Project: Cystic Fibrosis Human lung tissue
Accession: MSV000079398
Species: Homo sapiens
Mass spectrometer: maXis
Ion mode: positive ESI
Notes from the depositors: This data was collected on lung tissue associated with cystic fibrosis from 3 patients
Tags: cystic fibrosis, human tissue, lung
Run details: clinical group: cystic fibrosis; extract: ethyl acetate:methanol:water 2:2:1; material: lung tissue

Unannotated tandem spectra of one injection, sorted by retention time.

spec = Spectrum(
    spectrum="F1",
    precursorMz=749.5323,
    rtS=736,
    peak_list=[(98.9823, 14), (104.1061, 14), (125.0015, 36), (184.0729, 999), (185.0768, 68), (186.0791, 21), (265.2555, 16), (313.2719, 155), (314.2736, 62), (339.2870, 195), (340.2925, 15), (385.2736, 22), (433.2303, 14), (563.4943, 14), (576.5106, 15), (577.5225, 22), (578.5046, 16), (700.4781, 17), (745.5076, 18), (746.4886, 27), (746.6030, 175), (747.6077, 133)]
)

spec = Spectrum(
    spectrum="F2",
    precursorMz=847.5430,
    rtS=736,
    peak_list=[(146.9805, 87), (184.0732, 999), (339.2886, 132), (340.2877, 71), (390.3092, 138), (509.2679, 93), (593.4545, 55), (763.4183, 57), (776.5278, 58), (845.5219, 121), (847.5453, 195)]
)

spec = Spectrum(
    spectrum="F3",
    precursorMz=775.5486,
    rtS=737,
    peak_list=[(109.1029, 14), (124.9998, 25), (146.9809, 48), (149.1337, 13), (184.0736, 999), (185.0767, 55), (186.0803, 16), (247.2406, 25), (265.2540, 14), (313.2734, 29), (339.2891, 330), (340.2936, 80), (341.2981, 23), (433.2303, 36), (459.2480, 23), (593.4554, 26), (594.4578, 16), (603.5330, 18), (771.5101, 31), (772.5154, 30), (772.6230, 146), (773.6248, 161)]
)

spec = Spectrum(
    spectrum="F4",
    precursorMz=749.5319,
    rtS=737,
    peak_list=[(124.9997, 51), (146.9833, 36), (149.1292, 18), (184.0726, 999), (185.0755, 64), (257.2463, 28), (311.2682, 22), (313.2727, 228), (314.2781, 82), (339.2888, 357), (340.2920, 69), (341.2986, 15), (563.5021, 43), (575.4985, 30), (577.5177, 19), (746.6063, 219), (747.6064, 193)]
)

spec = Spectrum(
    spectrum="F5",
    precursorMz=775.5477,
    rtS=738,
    peak_list=[(121.1022, 17), (124.9979, 53), (146.9829, 25), (166.0596, 14), (184.0734, 999), (185.0755, 80), (186.0757, 18), (263.2418, 14), (313.2747, 30), (314.2810, 14), (339.2893, 560), (340.2924, 179), (341.2950, 17), (433.2310, 48), (434.2303, 20), (459.2434, 32), (593.4551, 27), (771.5097, 56), (772.5225, 42), (772.6223, 278), (773.5258, 47), (773.6214, 152)]
)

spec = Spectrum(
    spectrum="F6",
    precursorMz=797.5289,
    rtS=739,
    peak_list=[(120.9651, 186), (121.0982, 31), (146.9794, 44), (184.0728, 737), (185.0732, 33), (195.0022, 202), (339.2882, 999), (340.2920, 730), (341.2952, 186), (342.2958, 44), (361.2695, 94), (362.2715, 48), (459.2475, 386), (460.2498, 111), (601.5181, 45), (793.4946, 39), (794.4949, 93), (794.5027, 61), (794.6036, 81), (795.5161, 123), (795.6078, 35), (797.5312, 811)]
)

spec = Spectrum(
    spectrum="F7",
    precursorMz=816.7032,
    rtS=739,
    peak_list=[(184.0729, 999), (185.0763, 138), (186.0785, 61), (198.9720, 83), (339.2863, 64), (341.3054, 155), (342.3088, 41), (361.2737, 216), (362.2799, 90), (363.2950, 50), (364.2811, 31), (463.2163, 72), (481.2329, 69), (625.5134, 73), (626.5167, 67), (627.5311, 67), (628.5333, 45), (781.5270, 31), (812.6912, 45), (813.6830, 224), (814.6724, 134), (816.6972, 80)]
)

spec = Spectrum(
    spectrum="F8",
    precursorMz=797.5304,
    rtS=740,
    peak_list=[(120.9666, 101), (146.9823, 41), (149.1339, 45), (184.0731, 792), (185.0746, 49), (195.0021, 128), (339.2892, 999), (340.2911, 480), (341.2958, 221), (342.3024, 47), (361.2695, 81), (437.2017, 56), (441.2335, 48), (459.2476, 299), (460.2467, 116), (463.2243, 39), (793.5024, 39), (794.5002, 72), (794.5931, 55), (795.5160, 95), (795.6127, 57), (797.5304, 631)]
)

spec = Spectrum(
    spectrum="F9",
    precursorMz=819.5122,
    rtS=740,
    peak_list=[(121.1024, 79), (176.9940, 62), (184.0729, 687), (185.0741, 69), (198.9744, 124), (339.2874, 100), (340.2954, 56), (341.3030, 262), (342.3053, 128), (361.2712, 460), (362.2788, 109), (364.2924, 51), (461.2660, 149), (463.2165, 187), (481.2283, 195), (482.2351, 65), (627.5388, 119), (628.5276, 61), (763.5281, 74), (815.6662, 61), (817.5048, 118), (819.5096, 999)]
)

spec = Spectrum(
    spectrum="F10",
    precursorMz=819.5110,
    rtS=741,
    peak_list=[(146.9814, 59), (184.0734, 746), (185.0759, 91), (195.0016, 113), (203.1752, 56), (339.2897, 192), (341.3043, 316), (342.3069, 78), (361.2722, 391), (362.2784, 75), (363.2894, 75), (365.3035, 120), (461.2589, 80), (463.2201, 755), (464.2264, 119), (481.2254, 200), (627.5320, 168), (628.5310, 110), (815.6946, 102), (816.7010, 91), (817.5110, 65), (819.5082, 999)]
)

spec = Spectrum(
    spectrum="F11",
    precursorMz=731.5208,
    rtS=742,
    peak_list=[(124.9986, 82), (184.0733, 999), (185.0779, 111), (186.0778, 43), (313.2738, 77), (339.2868, 166), (340.2886, 53), (549.4822, 41), (727.5015, 89), (728.5223, 339), (729.5251, 200), (731.5300, 35)]
)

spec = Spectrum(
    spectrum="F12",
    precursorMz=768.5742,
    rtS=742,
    peak_list=[(109.1024, 53), (184.0738, 555), (195.0018, 39), (311.2549, 50), (312.2655, 31), (313.2729, 773), (314.2757, 148), (339.2892, 999), (340.2935, 262), (341.3003, 70), (353.2684, 29), (415.2185, 40), (433.2316, 135), (459.2546, 69), (575.5053, 72), (576.5029, 53), (577.5206, 29), (624.5079, 30), (713.5078, 121), (714.5138, 48), (765.5221, 30), (766.5282, 47)]
)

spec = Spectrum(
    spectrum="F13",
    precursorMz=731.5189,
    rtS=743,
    peak_list=[(124.9999, 74), (146.9879, 38), (184.0732, 999), (185.0753, 104), (186.0805, 52), (313.2713, 58), (314.2721, 35), (339.2897, 121), (340.2865, 39), (523.4694, 27), (549.4865, 33), (713.5020, 24), (714.5075, 32), (727.5088, 32), (728.5190, 235), (729.5204, 193), (731.5236, 35)]
)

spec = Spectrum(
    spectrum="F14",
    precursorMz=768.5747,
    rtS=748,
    peak_list=[(123.1145, 93), (155.0134, 55), (184.0727, 894), (185.0711, 65), (311.2565, 101), (313.2718, 613), (314.2755, 220), (315.2765, 78), (339.2876, 999), (340.2917, 325), (341.3032, 82), (342.3017, 57), (433.2310, 136), (459.2464, 143), (577.5090, 97), (624.5050, 59), (713.5115, 309), (714.5184, 144), (764.5235, 89), (765.5211, 64), (766.5417, 55), (768.5801, 144)]
)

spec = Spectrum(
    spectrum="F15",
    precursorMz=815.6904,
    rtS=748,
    peak_list=[(146.9812, 38), (184.0733, 999), (185.0745, 64), (198.9727, 21), (337.2759, 31), (339.2863, 68), (340.2913, 24), (341.3004, 30), (342.3037, 23), (361.2727, 51), (365.2991, 47), (463.2195, 158), (464.2306, 43), (625.5080, 25), (627.5295, 29), (763.5228, 20), (781.5458, 20), (810.5783, 21), (811.6688, 30), (812.6742, 62), (813.6764, 115), (815.6980, 53)]
)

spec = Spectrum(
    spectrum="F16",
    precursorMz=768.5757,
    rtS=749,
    peak_list=[(125.0002, 68), (135.1188, 71), (184.0731, 975), (185.0759, 90), (195.0012, 76), (313.2726, 999), (314.2781, 147), (339.2867, 764), (340.2926, 216), (415.2263, 71), (433.2343, 200), (459.2562, 127), (576.5023, 89), (577.5123, 79), (623.5058, 166), (624.5035, 100), (625.5205, 77), (713.5110, 265), (714.5084, 99), (715.5144, 146), (765.5169, 71), (768.5721, 100)]
)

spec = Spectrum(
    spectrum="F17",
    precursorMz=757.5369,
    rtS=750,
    peak_list=[(125.0000, 47), (146.9811, 34), (155.0145, 19), (184.0735, 999), (185.0735, 68), (195.0024, 48), (337.2716, 50), (339.2879, 324), (340.2946, 52), (341.3007, 38), (365.3102, 24), (704.5187, 29), (726.4977, 22), (727.4913, 19), (739.5228, 70), (740.5229, 31), (754.5339, 258), (755.5411, 165)]
)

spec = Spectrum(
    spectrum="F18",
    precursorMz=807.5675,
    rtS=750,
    peak_list=[(125.0011, 31), (146.9820, 120), (184.0732, 999), (185.0776, 51), (207.9950, 32), (339.2960, 34), (463.2188, 38), (605.5445, 49), (606.5586, 39), (621.4707, 28), (626.5817, 31), (627.5146, 40), (751.5237, 54), (769.6483, 30), (804.5451, 64), (805.5641, 47), (807.5729, 194)]
)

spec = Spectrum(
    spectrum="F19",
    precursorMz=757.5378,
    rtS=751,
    peak_list=[(124.9992, 29), (146.9824, 49), (155.0103, 26), (184.0730, 999), (185.0746, 85), (195.0036, 29), (265.2519, 29), (337.2764, 40), (339.2878, 421), (340.2900, 86), (341.2876, 30), (705.5285, 31), (726.5048, 27), (727.5036, 23), (739.5283, 95), (740.5273, 36), (741.5325, 28), (753.5167, 26), (754.5388, 209), (755.5411, 184), (757.5425, 60)]
)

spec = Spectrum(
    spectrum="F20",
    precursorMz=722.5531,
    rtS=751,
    peak_list=[(146.9838, 125), (184.0727, 460), (185.0724, 72), (313.2766, 68), (361.2763, 43), (521.4541, 50), (543.4507, 50), (581.4863, 43), (585.4907, 61), (667.4288, 46), (718.5879, 42), (720.5858, 147), (722.5554, 999)]
)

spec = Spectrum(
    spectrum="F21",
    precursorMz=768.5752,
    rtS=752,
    peak_list=[(109.1036, 37), (125.0004, 117), (146.9814, 51), (184.0729, 999), (185.0747, 57), (311.2588, 38), (312.2600, 38), (313.2744, 425), (314.2724, 110), (315.2803, 64), (339.2886, 400), (340.2923, 169), (433.2318, 66), (459.2469, 79), (623.5021, 48), (624.5084, 52), (625.5146, 43), (700.4813, 43), (713.5089, 129), (714.5067, 88), (765.5386, 54), (768.5858, 106)]
)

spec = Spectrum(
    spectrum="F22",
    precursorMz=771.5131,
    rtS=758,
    peak_list=[(125.0007, 62), (151.1454, 43), (176.9931, 43), (184.0729, 999), (185.0767, 119), (195.0020, 727), (196.0058, 64), (198.9747, 77), (313.2733, 47), (339.2896, 190), (388.2534, 45), (459.2421, 43), (577.5172, 101), (578.5224, 406), (579.5247, 201), (580.5215, 46), (599.5011, 109), (739.5209, 47), (767.4807, 46), (768.4830, 75), (769.4933, 40), (771.5157, 820)]
)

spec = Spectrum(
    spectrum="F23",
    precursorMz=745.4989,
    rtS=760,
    peak_list=[(109.1032, 49), (125.0040, 46), (176.9893, 27), (184.0727, 999), (185.0759, 76), (195.0031, 377), (339.2855, 39), (361.2726, 56), (388.2654, 38), (484.2872, 25), (551.5026, 67), (552.5054, 232), (553.5077, 77), (554.5192, 36), (573.4988, 36), (577.5176, 116), (578.5188, 41), (607.4927, 32), (741.5269, 36), (742.5492, 60), (743.5373, 38), (745.4985, 473)]
)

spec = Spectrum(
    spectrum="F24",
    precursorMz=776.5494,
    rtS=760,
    peak_list=[(125.0018, 54), (176.9894, 18), (184.0738, 999), (185.0775, 56), (195.0040, 89), (265.2591, 26), (313.2699, 25), (327.2882, 25), (337.2754, 23), (339.2885, 105), (340.2902, 25), (341.2976, 20), (579.5217, 21), (589.5112, 21), (739.5342, 20), (752.5247, 20), (772.5204, 83), (772.6282, 60), (773.5253, 64), (773.6230, 116), (774.5373, 44), (774.6321, 52)]
)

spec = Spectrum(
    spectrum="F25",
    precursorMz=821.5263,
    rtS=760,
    peak_list=[(146.9825, 121), (176.9914, 54), (184.0736, 999), (185.0746, 94), (195.0052, 220), (337.2668, 80), (339.2891, 138), (341.3032, 75), (363.2899, 138), (365.3050, 75), (463.2202, 199), (465.2359, 59), (569.4621, 61), (628.5395, 352), (629.5408, 113), (645.4828, 55), (752.5261, 98), (806.5727, 73), (808.5764, 65), (810.5893, 66), (819.5168, 252), (821.5377, 223)]
)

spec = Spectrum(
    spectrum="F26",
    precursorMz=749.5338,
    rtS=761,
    peak_list=[(121.1003, 60), (125.0009, 64), (146.9825, 172), (184.0733, 999), (185.0783, 158), (195.0046, 372), (247.2403, 61), (361.2754, 129), (362.2787, 64), (388.2578, 104), (547.4693, 111), (569.4559, 86), (577.5168, 529), (578.5186, 236), (579.5237, 118), (745.4997, 143), (746.4990, 132), (746.6074, 266), (747.5087, 69), (747.6075, 184), (748.0253, 61), (749.5319, 82)]
)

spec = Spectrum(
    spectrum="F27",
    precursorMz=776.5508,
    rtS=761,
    peak_list=[(104.1053, 18), (124.9988, 46), (146.9808, 19), (184.0735, 999), (185.0757, 50), (195.0045, 72), (196.0063, 18), (327.2919, 15), (339.2886, 105), (340.2955, 30), (341.3060, 15), (589.5140, 17), (590.5328, 26), (730.5187, 17), (739.5237, 19), (740.5347, 14), (772.5197, 88), (772.6245, 35), (773.5224, 43), (773.6268, 83), (774.5182, 16), (774.6234, 33)]
)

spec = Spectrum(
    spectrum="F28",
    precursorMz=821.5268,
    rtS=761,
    peak_list=[(121.1006, 85), (125.0012, 62), (146.9824, 263), (184.0738, 999), (185.0755, 119), (195.0016, 302), (198.9761, 72), (339.2892, 176), (341.3061, 160), (363.2933, 119), (365.3051, 191), (366.3120, 138), (459.2412, 93), (463.2260, 170), (627.5455, 95), (628.5344, 269), (629.5413, 153), (752.5334, 158), (753.5239, 90), (806.5583, 86), (819.5210, 191), (821.5302, 365)]
)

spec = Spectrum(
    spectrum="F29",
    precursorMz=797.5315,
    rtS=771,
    peak_list=[(121.1000, 68), (146.9837, 93), (176.9933, 113), (184.0735, 974), (185.0795, 97), (195.0043, 999), (198.9741, 360), (265.2527, 119), (339.2901, 235), (340.2934, 63), (341.2958, 78), (459.2451, 88), (460.2415, 60), (603.5377, 190), (604.5375, 441), (605.5415, 289), (788.6124, 108), (793.4988, 194), (794.5015, 354), (794.5933, 73), (795.5120, 123), (797.5312, 887)]
)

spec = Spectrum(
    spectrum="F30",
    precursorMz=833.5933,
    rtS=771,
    peak_list=[(184.0730, 999), (185.0737, 55), (647.4973, 90), (766.4877, 71), (802.5157, 68), (829.5734, 78), (830.5703, 169), (831.5655, 86), (831.6972, 104), (833.5867, 104)]
)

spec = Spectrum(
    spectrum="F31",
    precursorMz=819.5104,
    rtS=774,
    peak_list=[(146.9805, 134), (184.0722, 999), (185.0782, 146), (194.9989, 80), (198.9719, 765), (203.1791, 191), (269.2207, 101), (327.2305, 112), (341.3039, 385), (363.2848, 131), (537.2593, 84), (569.4410, 89), (627.5367, 539), (628.5350, 217), (629.5397, 138), (746.4718, 87), (752.5064, 103), (802.5330, 84), (815.6338, 79), (816.6409, 121), (816.7022, 139), (819.5121, 759)]
)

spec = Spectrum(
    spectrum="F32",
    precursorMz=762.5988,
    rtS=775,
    peak_list=[(95.0842, 27), (109.1006, 29), (121.1021, 23), (146.9848, 31), (159.1158, 22), (184.0734, 588), (185.0742, 38), (186.0778, 24), (239.2365, 45), (247.2425, 23), (265.2542, 42), (313.2755, 52), (339.2945, 25), (577.5192, 999), (578.5187, 71), (623.4998, 69), (624.5037, 30), (713.5184, 25), (758.5565, 49), (760.5024, 24), (760.5714, 37), (762.5992, 204)]
)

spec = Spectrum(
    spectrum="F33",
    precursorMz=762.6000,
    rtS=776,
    peak_list=[(95.0853, 37), (98.9847, 36), (109.1022, 38), (135.1169, 39), (166.0626, 30), (184.0740, 993), (185.0750, 72), (186.0779, 36), (239.2357, 64), (265.2540, 77), (313.2750, 112), (339.2888, 101), (340.2950, 35), (575.5098, 37), (577.5194, 999), (578.5219, 178), (623.5062, 72), (624.5090, 49), (625.5189, 31), (758.5720, 43), (760.5860, 54), (762.6019, 252)]
)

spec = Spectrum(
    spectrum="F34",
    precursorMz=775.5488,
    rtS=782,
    peak_list=[(95.0871, 49), (111.1171, 31), (124.9988, 60), (146.9810, 141), (184.0739, 999), (185.0733, 59), (195.0042, 242), (196.0066, 35), (339.2917, 51), (361.2693, 68), (573.4954, 77), (574.5000, 39), (595.4717, 106), (603.5375, 100), (604.5405, 69), (605.5490, 38), (643.5245, 32), (771.5147, 130), (772.5165, 174), (772.6201, 179), (773.5151, 69), (773.6221, 114)]
)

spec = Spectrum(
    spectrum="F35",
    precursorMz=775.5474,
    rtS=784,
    peak_list=[(124.9980, 80), (135.1177, 39), (146.9818, 195), (184.0732, 999), (185.0773, 115), (195.0016, 268), (339.2878, 93), (465.2516, 39), (573.4915, 52), (577.5134, 42), (578.5214, 46), (595.4666, 39), (596.4655, 48), (599.4952, 49), (603.5323, 139), (604.5366, 44), (719.4445, 62), (771.5133, 201), (772.5154, 307), (772.6209, 238), (773.5197, 122), (773.6293, 134)]
)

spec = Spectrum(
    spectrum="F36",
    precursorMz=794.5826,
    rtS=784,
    peak_list=[(109.1012, 28), (121.1021, 23), (123.1208, 26), (135.1163, 36), (146.9826, 34), (149.1329, 31), (153.1271, 25), (184.0732, 142), (185.0783, 33), (195.0037, 233), (198.9743, 94), (247.2398, 32), (265.2539, 99), (339.2889, 149), (340.2891, 45), (603.5352, 999), (604.5380, 426), (605.5425, 102), (606.5432, 29), (778.5308, 25), (790.6235, 35), (791.5421, 31)]
)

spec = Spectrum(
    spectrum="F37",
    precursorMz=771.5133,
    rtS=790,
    peak_list=[(146.9812, 57), (164.0108, 55), (184.0724, 999), (185.0774, 65), (195.0021, 598), (313.2762, 70), (339.2860, 53), (342.3135, 83), (577.5229, 161), (578.5197, 300), (579.5250, 88), (603.5388, 140), (633.5040, 44), (753.5286, 51), (757.5580, 47), (768.4886, 54), (768.5632, 50), (769.4972, 46), (769.5651, 40), (771.5150, 444)]
)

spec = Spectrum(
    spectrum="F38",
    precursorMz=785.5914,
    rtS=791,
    peak_list=[(104.1104, 10), (124.9996, 32), (146.9796, 27), (184.0737, 999), (185.0767, 45), (778.5397, 11), (781.5505, 37), (782.5592, 45)]
)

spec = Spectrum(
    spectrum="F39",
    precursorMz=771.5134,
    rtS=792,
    peak_list=[(109.1005, 91), (146.9811, 61), (165.1746, 45), (176.9947, 109), (184.0726, 999), (185.0771, 85), (195.0017, 601), (226.9494, 50), (313.2782, 71), (341.3055, 44), (577.5182, 117), (578.5240, 288), (579.5266, 147), (603.5373, 48), (768.5784, 74), (769.5091, 59), (769.5691, 51), (771.5121, 561)]
)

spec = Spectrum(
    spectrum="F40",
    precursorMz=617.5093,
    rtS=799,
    peak_list=[(313.2704, 53), (617.5098, 999)]
)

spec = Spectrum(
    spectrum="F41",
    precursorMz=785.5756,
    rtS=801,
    peak_list=[(120.9639, 21), (124.9347, 20), (124.9993, 25), (146.9809, 23), (164.0102, 57), (184.0727, 999), (185.0777, 60), (185.9888, 33), (203.1840, 35), (301.2075, 17), (349.2035, 25), (463.2259, 45), (528.2413, 38), (601.5008, 22), (625.5206, 45), (647.5001, 60), (648.4961, 28), (762.4890, 26), (781.5557, 51), (782.5593, 26), (783.5306, 18)]
)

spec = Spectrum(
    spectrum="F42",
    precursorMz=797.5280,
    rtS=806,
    peak_list=[(120.9661, 96), (146.9803, 109), (149.1312, 96), (184.0721, 999), (185.0820, 68), (195.0027, 375), (198.9784, 96), (339.2901, 786), (340.2937, 236), (341.3050, 296), (342.3071, 157), (459.2473, 101), (461.2648, 339), (542.4941, 72), (603.5155, 64), (604.5323, 100), (605.5391, 166), (726.5605, 65), (793.5096, 131), (794.5005, 76), (794.5934, 78), (797.5320, 393)]
)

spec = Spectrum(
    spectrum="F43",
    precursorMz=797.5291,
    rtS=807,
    peak_list=[(111.1186, 82), (124.9985, 83), (146.9803, 185), (164.0097, 127), (184.0736, 999), (195.0024, 291), (339.2895, 851), (340.2946, 393), (341.3043, 580), (342.3093, 163), (459.2499, 169), (461.2636, 264), (542.4984, 84), (604.5344, 168), (605.5479, 116), (652.5480, 101), (789.6146, 79), (794.5347, 111), (794.5934, 97), (795.5045, 90), (795.5875, 79), (797.5217, 498)]
)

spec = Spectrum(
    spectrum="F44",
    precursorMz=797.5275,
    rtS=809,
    peak_list=[(120.9655, 95), (137.1297, 89), (146.9796, 114), (164.0054, 71), (184.0733, 709), (185.0734, 88), (195.0034, 242), (339.2876, 999), (340.2932, 312), (341.3002, 437), (342.3065, 199), (460.2490, 80), (461.2618, 312), (462.2656, 73), (465.2386, 76), (542.4907, 71), (604.5279, 170), (725.5598, 96), (726.5565, 76), (742.5487, 85), (794.6031, 109), (797.5264, 436)]
)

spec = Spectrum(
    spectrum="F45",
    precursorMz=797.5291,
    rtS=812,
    peak_list=[(95.0853, 95), (146.9837, 144), (184.0724, 681), (185.0747, 90), (194.9996, 150), (339.2898, 999), (340.2940, 314), (341.3022, 461), (342.3097, 170), (459.2480, 166), (460.2488, 93), (461.2660, 208), (543.4805, 84), (603.5369, 81), (604.5351, 129), (605.5428, 141), (653.5440, 103), (726.5504, 90), (735.5335, 82), (759.5590, 80), (794.5170, 83), (797.5319, 253)]
)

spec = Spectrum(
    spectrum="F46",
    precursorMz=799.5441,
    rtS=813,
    peak_list=[(120.9693, 60), (146.9791, 112), (184.0730, 999), (195.0024, 216), (339.2884, 243), (340.2941, 125), (341.3033, 234), (342.3082, 86), (343.3037, 58), (441.2344, 60), (443.2430, 99), (459.2419, 180), (461.2617, 418), (462.2621, 106), (619.4699, 69), (795.5079, 53), (796.5233, 153), (797.5251, 295), (799.5421, 453)]
)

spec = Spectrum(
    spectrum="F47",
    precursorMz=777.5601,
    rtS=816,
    peak_list=[(124.9999, 45), (146.9803, 137), (184.0734, 999), (185.0735, 47), (327.2829, 45), (339.2865, 187), (340.2937, 63), (341.3016, 212), (385.2727, 111), (386.2777, 37), (390.2740, 31), (573.4837, 44), (591.5328, 175), (592.5286, 45), (596.4658, 42), (643.5150, 68), (741.5477, 50), (742.5366, 42), (774.5450, 82), (774.6328, 40), (775.5381, 82), (775.6175, 39)]
)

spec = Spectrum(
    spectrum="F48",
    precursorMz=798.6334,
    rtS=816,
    peak_list=[(120.9658, 107), (146.9796, 171), (184.0729, 999), (195.0028, 196), (226.9493, 81), (313.2751, 82), (339.2878, 452), (340.2930, 242), (341.3034, 579), (342.3038, 164), (343.3088, 132), (441.2398, 72), (443.2549, 131), (459.2448, 212), (460.2476, 97), (461.2648, 270), (462.2715, 92), (597.4877, 95), (742.5394, 86), (795.5757, 144), (796.5241, 189), (798.6275, 207)]
)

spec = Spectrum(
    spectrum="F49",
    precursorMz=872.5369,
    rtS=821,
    peak_list=[(146.9821, 999), (184.0729, 396), (226.9509, 40), (263.2364, 38), (465.2372, 72), (466.2288, 37), (599.4998, 159), (600.5076, 76), (619.4669, 58), (621.4828, 291), (622.4808, 183), (623.5052, 40), (645.4898, 55), (725.5460, 38), (734.4601, 46), (745.4703, 79), (746.4817, 61), (747.4938, 45), (804.5515, 95), (805.5599, 57), (810.5173, 46), (872.5369, 89)]
)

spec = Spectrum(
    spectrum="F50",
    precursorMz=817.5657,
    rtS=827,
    peak_list=[(146.9820, 58), (184.0735, 999), (185.0762, 114), (629.5449, 60), (630.5515, 36), (633.4866, 59), (645.4894, 85), (646.4905, 62), (745.4800, 50), (752.5095, 79), (804.5447, 135), (805.5570, 60), (806.5723, 128), (807.5737, 73), (809.5999, 41), (813.6824, 35), (814.5569, 49), (814.6271, 125), (814.6891, 49), (815.6432, 52), (815.6630, 60), (815.6767, 57)]
)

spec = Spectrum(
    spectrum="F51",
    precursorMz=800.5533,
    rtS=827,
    peak_list=[(95.0856, 57), (109.0996, 48), (146.9815, 515), (184.0733, 999), (185.0811, 52), (195.0026, 61), (341.3095, 58), (441.2392, 54), (459.2564, 71), (461.2640, 151), (465.2472, 71), (599.5085, 90), (621.4833, 186), (745.4745, 81), (778.5249, 106), (779.5336, 58), (782.5739, 47), (796.5385, 49), (796.5945, 70), (797.5323, 64), (798.6455, 209), (800.5536, 102)]
)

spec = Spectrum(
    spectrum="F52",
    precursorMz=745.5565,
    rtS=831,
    peak_list=[(184.0726, 999), (185.0770, 55), (364.2598, 71), (385.2762, 97), (508.2682, 32), (543.4864, 31), (600.5059, 45), (601.5023, 47), (607.5021, 34), (725.5582, 27), (740.5273, 30), (741.5616, 38), (742.5128, 33), (745.5579, 146)]
)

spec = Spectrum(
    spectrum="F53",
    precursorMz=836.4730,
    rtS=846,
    peak_list=[(146.9810, 124), (167.9807, 40), (184.0729, 999), (185.0780, 46), (543.4902, 72), (621.4806, 102), (622.4804, 65), (623.4927, 47), (651.5381, 57), (652.6141, 52), (725.5663, 47), (745.4768, 81), (746.4841, 52), (768.4867, 286), (769.4860, 182), (782.5573, 134), (804.5442, 311), (805.5443, 220), (832.5370, 54), (833.5837, 76), (834.5984, 287), (836.4775, 177)]
)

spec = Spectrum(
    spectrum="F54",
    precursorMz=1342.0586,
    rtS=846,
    peak_list=[(621.4904, 78), (745.4634, 125), (746.4717, 88), (747.4946, 75), (804.5477, 999), (805.5520, 549), (806.5544, 153), (807.5302, 37)]
)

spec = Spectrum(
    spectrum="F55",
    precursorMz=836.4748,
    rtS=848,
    peak_list=[(125.0003, 89), (146.9811, 198), (184.0732, 999), (185.0748, 111), (186.0795, 64), (207.9995, 89), (226.9473, 75), (621.4838, 87), (622.4886, 59), (652.5870, 54), (766.5331, 60), (768.4903, 374), (769.4936, 212), (770.4891, 100), (782.5690, 117), (804.5481, 192), (805.5460, 175), (806.5592, 70), (832.5795, 95), (833.5796, 105), (834.5975, 272), (836.4763, 111)]
)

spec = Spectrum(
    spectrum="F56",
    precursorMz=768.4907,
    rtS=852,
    peak_list=[(121.1028, 64), (124.9374, 48), (125.0031, 55), (146.9818, 112), (164.0073, 70), (167.9798, 132), (184.0730, 999), (185.0771, 81), (185.9910, 59), (226.0177, 40), (226.9512, 41), (339.2907, 48), (463.2324, 51), (542.4881, 68), (625.5121, 119), (626.5213, 46), (725.5514, 148), (726.5574, 92), (764.5242, 56), (765.5275, 54), (766.5622, 241), (768.4895, 577)]
)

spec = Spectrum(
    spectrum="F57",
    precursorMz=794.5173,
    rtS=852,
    peak_list=[(124.9983, 36), (146.9809, 142), (167.9776, 32), (184.0731, 999), (185.0764, 59), (542.4897, 66), (543.4960, 33), (599.5013, 35), (605.5467, 123), (606.5453, 36), (621.4841, 123), (666.4871, 46), (725.5540, 115), (726.5532, 76), (778.5294, 31), (782.5681, 364), (783.5629, 128), (784.5736, 60), (790.5693, 31), (791.5821, 44), (792.5775, 94), (794.5062, 180)]
)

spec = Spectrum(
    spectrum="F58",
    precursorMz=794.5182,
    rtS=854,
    peak_list=[(125.0006, 28), (146.9808, 87), (167.9801, 29), (184.0731, 999), (185.0770, 51), (542.4903, 82), (605.5496, 103), (606.5488, 73), (621.4824, 69), (622.4898, 23), (666.4769, 31), (725.5551, 148), (726.5562, 37), (745.4763, 27), (778.5304, 26), (782.5685, 180), (783.5707, 72), (784.5808, 25), (790.5921, 39), (791.5668, 55), (792.5770, 78), (794.5069, 126)]
)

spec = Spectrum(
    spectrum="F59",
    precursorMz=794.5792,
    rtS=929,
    peak_list=[(98.9853, 39), (124.9979, 80), (146.9812, 66), (184.0730, 999), (185.0768, 68), (186.0758, 37), (542.4854, 49), (543.4990, 56), (605.5474, 66), (606.5493, 38), (621.4847, 99), (666.4731, 31), (725.5525, 51), (726.5564, 40), (728.5132, 32), (745.4794, 34), (782.5657, 205), (783.5752, 112), (784.5861, 55), (790.5769, 49), (791.5890, 62), (792.5868, 113)]
)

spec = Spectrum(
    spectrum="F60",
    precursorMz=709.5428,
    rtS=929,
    peak_list=[(125.0010, 36), (184.0742, 999), (185.0762, 93), (186.0798, 19), (706.5370, 306), (707.5419, 210), (709.5391, 22)]
)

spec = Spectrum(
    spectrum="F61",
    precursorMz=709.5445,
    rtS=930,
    peak_list=[(98.9835, 10), (125.0001, 41), (184.0740, 999), (185.0770, 66), (186.0783, 34), (706.5372, 381), (707.5414, 252), (709.5450, 15)]
)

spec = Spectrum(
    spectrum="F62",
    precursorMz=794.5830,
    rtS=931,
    peak_list=[(124.9999, 35), (146.9804, 120), (184.0738, 999), (185.0761, 77), (542.4896, 60), (600.5010, 39), (605.5555, 107), (606.5577, 57), (621.4810, 46), (622.4956, 34), (669.4329, 35), (725.5547, 75), (728.5131, 62), (782.5695, 193), (783.5679, 93), (784.5613, 35), (788.6329, 54), (790.5607, 58), (790.6017, 37), (791.5884, 64), (792.5851, 148), (794.5828, 83)]
)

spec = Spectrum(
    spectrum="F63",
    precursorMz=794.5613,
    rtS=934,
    peak_list=[(124.9990, 41), (146.9823, 137), (184.0731, 999), (185.0771, 115), (186.0698, 52), (313.2726, 48), (542.4824, 62), (545.4476, 52), (605.5485, 118), (621.4742, 87), (647.5067, 46), (666.4843, 61), (725.5607, 110), (728.5255, 67), (754.5357, 42), (779.5371, 55), (782.5683, 145), (783.5767, 86), (784.5693, 50), (790.5978, 79), (791.5743, 117), (792.5843, 90)]
)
